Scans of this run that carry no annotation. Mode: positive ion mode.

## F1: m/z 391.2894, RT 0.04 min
113.085 34
148.997 86
167.003 23
261.041 20
279.132 100
279.769 5
373.027 7
374.124 8

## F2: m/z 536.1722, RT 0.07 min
149.047 48
167.057 23
221.087 8
223.066 10
239.098 9
281.054 42
299.065 100
341.022 6
344.980 20
359.032 19
415.041 49

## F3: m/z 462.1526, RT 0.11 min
417.915 9
420.918 5
433.093 100
443.887 18
445.060 77

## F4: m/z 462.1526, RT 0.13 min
377.115 5
418.127 6
433.104 99
434.074 4
440.147 4
443.904 24
445.108 100

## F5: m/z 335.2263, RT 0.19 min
106.105 11
121.030 33
128.955 29
144.928 13
149.025 100
220.224 12
234.249 12
266.825 12
284.761 13
299.016 13
299.042 10
317.263 27
320.959 14

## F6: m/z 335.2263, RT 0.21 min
113.106 15
149.038 48
191.183 9
195.090 13
205.115 34
223.086 36
233.110 27
243.127 10
248.082 10
263.112 12
264.078 9
273.072 8
290.073 7
291.014 22
292.005 12
293.788 14
303.142 17
305.267 10
307.097 9
317.114 100
317.955 19
326.192 12

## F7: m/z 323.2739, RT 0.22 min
105.034 8
128.955 11
149.061 4
166.088 69
175.792 4
221.176 6
222.151 100
239.131 6
251.037 10
263.168 6
278.215 9
295.031 11
305.056 16
306.206 5
306.246 7

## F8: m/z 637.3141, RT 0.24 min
337.027 5
393.090 15
525.186 29
581.249 100
637.312 16

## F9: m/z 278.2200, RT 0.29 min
137.172 4
151.088 4
154.193 4
166.164 4
180.187 7
193.197 4
194.174 16
222.217 26
232.235 10
242.272 10
243.264 38
246.163 7
250.184 8
260.311 30
261.266 100

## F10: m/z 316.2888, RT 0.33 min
106.050 100
187.108 52
226.030 48
245.056 63
286.816 66
293.269 47

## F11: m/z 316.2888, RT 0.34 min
186.177 5
227.140 5
253.320 9
266.182 4
271.231 26
274.042 8
280.336 30
298.270 100
299.163 14
307.339 74
308.228 6

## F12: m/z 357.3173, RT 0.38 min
108.045 6
109.030 6
133.051 7
147.030 5
155.108 9
161.046 16
165.093 100
172.134 9
173.121 5
277.219 6
285.013 15
287.011 49
303.008 5
303.709 5
303.721 5
321.922 8
322.039 7
323.021 9
330.924 20
331.923 5
339.211 5
340.199 6

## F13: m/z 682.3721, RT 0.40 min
102.011 7
184.817 5
186.103 8
203.195 6
211.152 7
244.212 6
271.759 6
335.988 7
351.819 7
433.995 6
512.286 7
525.190 12
581.249 100
596.078 7
625.284 6
637.314 62
644.946 6

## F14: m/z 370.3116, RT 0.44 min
116.969 4
138.994 12
195.038 21
220.133 17
328.085 6
330.924 5
334.239 100
361.966 12

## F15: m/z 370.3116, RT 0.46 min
220.140 12
234.158 5
281.154 4
282.099 4
293.210 15
294.273 47
307.184 20
312.355 11
324.299 5
325.179 19
327.937 12
328.879 6
329.775 5
332.380 4
334.189 100
335.331 18
338.244 5
344.038 4
352.176 71
353.153 35
355.127 24
362.277 12

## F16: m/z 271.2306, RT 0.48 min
199.080 88
211.216 4
217.231 7
224.821 5
253.226 100
254.146 8

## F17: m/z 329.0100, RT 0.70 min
98.985 100
174.994 28
176.991 14
253.000 4

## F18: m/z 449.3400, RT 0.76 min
109.077 6
260.994 8
337.027 35
393.091 100
424.115 4

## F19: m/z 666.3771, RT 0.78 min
271.209 5
279.117 9
335.180 12
433.158 6
453.132 4
509.191 40
565.256 16
621.317 100

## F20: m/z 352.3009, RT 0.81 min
99.950 39
282.162 40
282.185 36
292.120 100
347.285 37

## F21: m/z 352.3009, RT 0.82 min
97.115 9
101.110 9
113.119 10
142.076 9
167.030 10
224.208 9
251.012 9
275.109 11
278.253 14
279.249 13
280.243 9
282.249 16
288.786 25
292.365 12
294.294 65
295.942 7
306.162 11
307.267 30
309.140 11
315.892 12
334.235 100
335.246 60

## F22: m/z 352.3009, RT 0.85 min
97.031 9
131.014 8
224.179 7
253.216 9
255.084 12
267.055 7
273.335 10
282.146 18
289.017 34
292.147 9
294.222 95
294.936 11
307.281 49
308.184 15
309.073 7
310.352 8
316.380 7
325.157 9
334.187 90
335.200 100
336.245 10
343.176 8

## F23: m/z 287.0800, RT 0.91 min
125.001 7
160.978 7
177.070 100
222.971 6
224.968 11

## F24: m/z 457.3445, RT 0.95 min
119.116 7
172.006 9
182.118 18
212.154 25
230.135 14
284.152 8
295.026 8
301.116 7
312.287 9
361.214 8
362.216 10
397.288 7
399.231 88
407.024 11
411.740 26
413.763 16
425.254 36
439.396 100
440.321 38
442.111 13
447.972 29
449.464 10

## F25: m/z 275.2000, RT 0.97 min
147.159 5
191.088 5
201.176 4
229.242 17
239.166 5
240.235 4
247.206 15
257.163 100
258.193 14

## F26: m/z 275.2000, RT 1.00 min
149.134 4
159.166 5
161.209 5
177.148 4
187.197 5
201.088 4
213.224 6
215.125 7
219.136 5
229.156 30
231.219 5
239.169 8
247.227 10
257.155 100
258.272 5

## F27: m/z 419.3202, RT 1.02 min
85.115 29
127.106 100
149.117 27
265.283 15
275.203 59
277.230 8
289.238 8
293.165 37
331.300 12
334.199 15
342.282 11
356.252 12
361.220 16
374.436 19
375.345 9
384.275 9
387.126 19
387.995 26
392.341 8
401.417 40
402.330 20
410.948 10

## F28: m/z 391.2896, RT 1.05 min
113.075 26
148.987 91
166.996 19
261.106 17
279.116 100
345.409 5
346.300 9
373.207 7
374.113 5

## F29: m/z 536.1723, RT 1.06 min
149.046 49
167.057 21
221.087 9
223.067 10
239.097 7
281.054 43
299.065 100
341.022 5
344.980 21
359.032 17
415.041 49

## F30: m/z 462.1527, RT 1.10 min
243.248 4
344.076 6
359.229 4
399.158 20
417.245 9
419.348 6
433.067 65
444.544 38
445.187 100
453.532 21

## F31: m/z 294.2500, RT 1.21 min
170.093 5
259.176 10
276.219 22
277.170 100

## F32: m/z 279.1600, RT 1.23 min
109.089 5
123.150 4
148.997 43
163.112 5
167.054 14
177.124 5
195.125 6
204.982 100
219.191 5
223.130 13
233.140 16
243.137 20
244.135 13
247.015 8
251.159 14
261.138 92
262.206 20

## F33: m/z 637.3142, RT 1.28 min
147.118 10
239.050 5
337.028 42
393.091 55
469.122 12
525.186 67
581.250 100

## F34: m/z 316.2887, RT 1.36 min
148.087 4
169.113 6
187.084 12
188.035 5
218.194 7
253.289 5
256.198 11
257.196 10
258.178 10
259.230 5
271.201 32
281.098 26
286.202 4
288.170 11
298.298 71
299.258 32
307.213 100

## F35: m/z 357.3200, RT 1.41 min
103.921 12
155.108 14
161.046 32
165.093 75
172.135 48
175.877 13
176.978 11
234.236 14
247.826 12
275.064 13
277.221 14
285.013 18
287.010 75
316.867 18
328.772 11
330.924 100
350.268 11
357.315 59

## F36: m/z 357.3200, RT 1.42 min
115.049 6
132.947 6
172.136 9
245.182 10
257.118 5
265.131 5
269.034 6
269.947 4
294.248 19
297.309 6
301.085 19
312.199 100
325.109 9
339.188 34
340.143 14

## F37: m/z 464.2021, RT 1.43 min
117.011 15
165.033 30
183.044 62
194.059 8
229.005 100
361.097 8
379.110 10
417.163 19
435.173 14

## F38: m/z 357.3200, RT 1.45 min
115.057 10
133.049 5
172.102 13
217.154 5
243.047 7
245.156 22
265.156 6
269.072 8
292.174 5
293.256 6
294.207 34
301.086 10
311.291 4
312.288 100
313.324 4
325.161 16
339.188 34
340.053 15
340.876 5

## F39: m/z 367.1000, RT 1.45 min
94.048 21
95.112 21
98.110 21
102.993 24
114.153 25
121.960 26
200.832 26
242.233 22
272.214 27
335.142 100

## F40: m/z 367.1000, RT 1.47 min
293.353 4
309.048 100
322.222 4
335.228 7
340.077 34
349.211 33
350.280 8

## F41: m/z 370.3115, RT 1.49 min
120.983 6
138.994 44
172.057 5
194.117 7
195.039 9
202.854 4
208.133 21
210.842 5
275.061 5
277.299 5
328.085 11
330.926 13
334.239 100
353.722 4
361.967 41

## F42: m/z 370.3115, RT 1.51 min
208.187 18
247.018 9
282.264 21
292.317 11
294.248 24
307.203 55
310.258 9
312.363 37
316.332 10
321.382 15
325.270 55
328.161 27
329.193 12
332.182 8
334.270 91
335.295 14
338.215 15
352.184 100
353.204 63
355.141 10
362.397 17
365.938 15

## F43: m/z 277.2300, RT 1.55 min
99.127 6
133.143 6
149.051 10
151.048 36
159.129 10
161.154 12
163.170 5
165.093 8
175.120 6
179.133 6
185.093 6
193.200 7
203.103 23
207.017 6
221.121 61
231.211 11
235.153 7
241.251 24
242.172 30
249.172 22
259.132 65
260.145 100

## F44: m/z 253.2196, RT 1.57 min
111.148 7
125.136 5
127.108 11
139.121 5
151.164 7
169.216 9
175.072 5
176.984 8
183.199 7
193.208 4
195.069 6
197.165 9
207.248 12
217.212 36
221.133 6
225.189 6
235.184 100
236.237 5

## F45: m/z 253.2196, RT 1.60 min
127.139 18
137.087 5
155.116 6
169.102 4
175.027 6
176.920 5
193.131 4
197.199 5
207.100 15
217.168 34
235.126 100

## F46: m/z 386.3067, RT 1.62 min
275.316 10
276.208 100
293.320 7
294.238 39
305.246 5
310.291 5
323.205 36
328.315 4
331.175 4
339.330 9
341.232 43
351.238 4
354.279 4
368.243 16
369.207 29

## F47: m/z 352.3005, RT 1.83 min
97.127 6
112.981 12
131.051 5
139.034 5
159.092 5
276.954 5
289.206 23
292.031 13
293.267 4
294.210 100
295.166 16
296.285 23
307.301 39
310.973 5
316.085 14
320.241 10
331.226 10
334.239 70
335.258 35

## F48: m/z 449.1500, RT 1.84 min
109.077 8
197.060 6
243.020 6
260.995 8
337.027 28
393.091 100
449.153 23

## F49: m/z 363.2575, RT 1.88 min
99.135 49
149.022 50
167.166 4
246.253 5
247.088 100
265.166 23
303.100 10
307.013 15
316.142 20
317.053 7
318.227 7
327.228 8
331.130 5
335.259 5
343.259 4
345.229 41
346.161 8
354.784 7

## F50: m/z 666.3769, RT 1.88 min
215.145 6
223.055 21
271.208 13
279.118 18
302.084 4
310.127 4
335.178 8
348.165 5
433.159 26
453.128 23
509.191 57
565.255 6
600.009 4
621.317 100
640.325 4

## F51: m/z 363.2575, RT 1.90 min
99.104 37
148.916 46
246.252 9
247.128 100
265.167 25
276.103 8
280.159 7
297.798 5
299.192 5
307.031 12
316.257 9
318.748 5
335.278 6
336.234 6
345.164 38
346.147 12

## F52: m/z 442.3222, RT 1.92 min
285.165 5
341.186 100
379.307 13
386.297 8
397.202 30
397.901 6
424.367 10
425.341 21

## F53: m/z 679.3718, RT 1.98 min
156.024 14
268.184 27
405.190 20
476.191 19
548.170 21
562.776 32
595.085 33
597.415 14
616.543 100
617.190 28
617.905 32
620.817 29
623.435 69
635.117 38
636.264 18
644.376 22
652.362 23
661.343 60
662.322 93
670.573 34
671.191 41
673.107 14

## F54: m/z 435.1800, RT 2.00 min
183.083 10
228.995 100
320.957 5
322.986 17
378.204 6
379.105 75
417.314 9

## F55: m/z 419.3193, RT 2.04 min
127.169 26
149.013 9
275.176 43
293.264 29
306.972 7
325.226 6
345.389 8
347.181 9
363.065 100
364.197 6
392.963 5
401.186 20
402.161 19

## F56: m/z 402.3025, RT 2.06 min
180.060 9
197.211 8
215.144 12
237.111 8
271.162 12
281.239 8
283.265 7
284.105 9
286.262 12
301.092 17
339.297 49
342.073 8
356.415 12
357.225 100
357.999 24
367.283 13
369.926 20
372.152 14
384.291 99
385.241 91
386.204 12
393.256 16

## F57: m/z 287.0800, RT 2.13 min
177.055 100
187.005 9
189.036 9
223.024 9
223.845 4
225.009 23
226.107 5
227.119 9
231.196 5
241.132 7
242.264 5
243.252 5
251.294 5
255.198 6
259.033 25
269.117 44
270.190 24

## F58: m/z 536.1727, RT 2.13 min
149.047 46
167.057 21
221.087 9
223.066 10
239.097 7
281.054 41
299.065 100
341.023 7
344.980 21
359.032 15
415.041 45
503.114 5

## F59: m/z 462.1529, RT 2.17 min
227.100 4
335.206 4
399.193 20
417.192 12
433.177 36
440.773 6
444.163 34
445.259 100
453.187 12
453.924 7

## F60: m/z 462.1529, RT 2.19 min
381.234 7
399.212 14
406.229 4
417.176 9
433.214 40
444.211 18
445.079 100
445.699 12
446.373 5
453.854 7

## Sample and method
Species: Mus musculus
MS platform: LTQ Orbitrap Velos
Preparation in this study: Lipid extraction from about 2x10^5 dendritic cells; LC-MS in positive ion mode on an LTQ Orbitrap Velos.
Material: dendritic cells
Time: 24 h
Treatment: mock inoculum
Method: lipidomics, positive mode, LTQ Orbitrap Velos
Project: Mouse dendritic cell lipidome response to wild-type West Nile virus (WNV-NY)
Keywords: omics, proteomics, West Nile virus
Accession: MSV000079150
